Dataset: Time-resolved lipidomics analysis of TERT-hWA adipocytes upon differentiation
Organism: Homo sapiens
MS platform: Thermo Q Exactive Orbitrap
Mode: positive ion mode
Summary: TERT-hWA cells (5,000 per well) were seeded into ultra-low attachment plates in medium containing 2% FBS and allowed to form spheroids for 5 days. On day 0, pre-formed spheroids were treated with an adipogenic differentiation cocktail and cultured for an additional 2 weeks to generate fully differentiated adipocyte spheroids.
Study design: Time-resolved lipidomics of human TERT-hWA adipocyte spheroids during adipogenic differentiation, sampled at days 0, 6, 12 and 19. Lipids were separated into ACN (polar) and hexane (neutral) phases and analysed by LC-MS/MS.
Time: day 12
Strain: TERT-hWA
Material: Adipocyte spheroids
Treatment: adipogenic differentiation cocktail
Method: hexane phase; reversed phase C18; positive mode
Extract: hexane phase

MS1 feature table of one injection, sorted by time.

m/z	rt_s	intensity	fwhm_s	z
317.1944	1517	5.2e4	51	-
327.1785	1517	4.7e4	45	-
462.1474	1520	7.1e4	174	-
368.4256	1520	5.1e4	40	-
263.9356	1522	6.7e4	59	-
371.8851	1522	6.0e4	133	-
283.1157	1522	5.2e4	67	-
378.2130	1522	4.9e4	90	-
315.1500	1525	4.7e4	61	-
432.2815	1525	4.6e4	16	-
463.1315	1525	4.4e4	32	-
352.2343	1527	5.3e4	48	-
328.2486	1527	5.3e4	59	-
270.1125	1527	4.2e4	22	-
385.2926	1530	5.4e4	11	-
356.3892	1530	5.0e4	29	-
446.8886	1530	4.6e4	51	-
670.8382	1530	4.4e4	51	-
389.2545	1533	5.2e4	78	-
415.3168	1533	4.7e4	86	-
297.2793	1533	4.4e4	43	-
936.8965	1536	1.4e5	24	1
363.3110	1536	4.8e4	37	-
773.2759	1536	4.6e4	64	-
766.5819	1536	4.2e4	32	-
701.2556	1538	4.2e4	19	-
310.2005	1538	4.2e4	24	-
429.8440	1541	4.9e4	43	-
1016.9589	1546	5.3e4	16	-
274.1886	1546	5.0e4	61	-
402.3583	1546	4.5e4	69	-
352.9828	1549	5.2e4	220	-
391.1080	1549	4.4e4	72	-
341.3055	1549	4.0e4	27	-
464.2930	1552	5.8e4	27	-
429.3196	1552	5.0e4	32	-
320.2435	1552	4.4e4	24	-
317.1944	1552	4.2e4	21	-
334.1865	1554	4.7e4	21	-
612.8795	1557	7.0e4	228	-
680.8672	1557	5.3e4	45	-
257.2114	1557	4.4e4	19	-
267.2687	1557	4.1e4	24	-
838.8391	1557	4.1e4	21	-
990.9436	1560	1.2e5	16	1
274.2016	1560	5.9e4	178	-
355.2821	1560	5.6e4	123	-
304.1758	1560	5.5e4	123	-
362.7595	1562	6.4e4	72	-
335.1750	1562	5.0e4	27	-
455.3143	1562	4.3e4	13	-
278.2694	1565	5.4e4	85	-
277.9107	1565	4.7e4	29	-
304.3003	1565	4.4e4	32	-
414.1837	1568	5.7e4	77	-
332.3316	1568	4.7e4	80	-
326.3421	1570	6.1e4	318	-
604.7909	1570	5.2e4	223	-
311.1845	1570	5.0e4	82	-
264.8530	1573	4.1e4	19	-
274.1649	1576	6.2e4	218	-
366.2531	1576	5.4e4	24	-
368.2649	1576	4.9e4	77	-
442.3035	1576	4.8e4	85	-
964.9278	1578	6.3e4	11	-
295.1157	1578	5.9e4	310	-
631.8102	1578	5.1e4	183	-
267.2688	1578	4.6e4	29	-
606.7877	1578	4.5e4	16	-
284.2224	1581	5.5e4	93	-
336.2022	1581	5.2e4	69	-
601.4722	1581	4.7e4	21	-
311.2948	1581	4.7e4	26	-
504.8490	1583	5.6e4	96	-
902.8190	1583	4.4e4	32	-
472.4369	1583	3.9e4	16	-
322.2227	1586	4.8e4	42	-
327.1787	1586	4.4e4	37	-
341.9301	1591	5.3e4	135	-
409.9185	1591	4.4e4	42	-
464.2932	1594	5.3e4	11	-
544.4582	1594	4.6e4	16	-
429.2617	1597	5.4e4	176	-
432.2817	1597	5.3e4	21	-
258.1705	1597	5.0e4	63	-
281.1365	1597	4.8e4	93	-
361.8564	1597	4.4e4	32	-
309.1679	1599	5.7e4	93	-
402.3583	1599	4.2e4	40	-
453.3986	1602	8.5e4	749	-
553.1987	1602	4.5e4	37	-
312.3265	1605	1.1e5	723	-
513.3718	1605	9.1e4	567	-
527.3656	1607	1.6e5	260	-
538.1453	1607	4.3e4	50	-
256.2638	1610	1.4e5	723	-
750.5596	1610	1.2e5	659	-
276.2174	1610	5.9e4	365	-
320.2435	1610	5.5e4	387	-
531.4084	1610	5.4e4	21	-
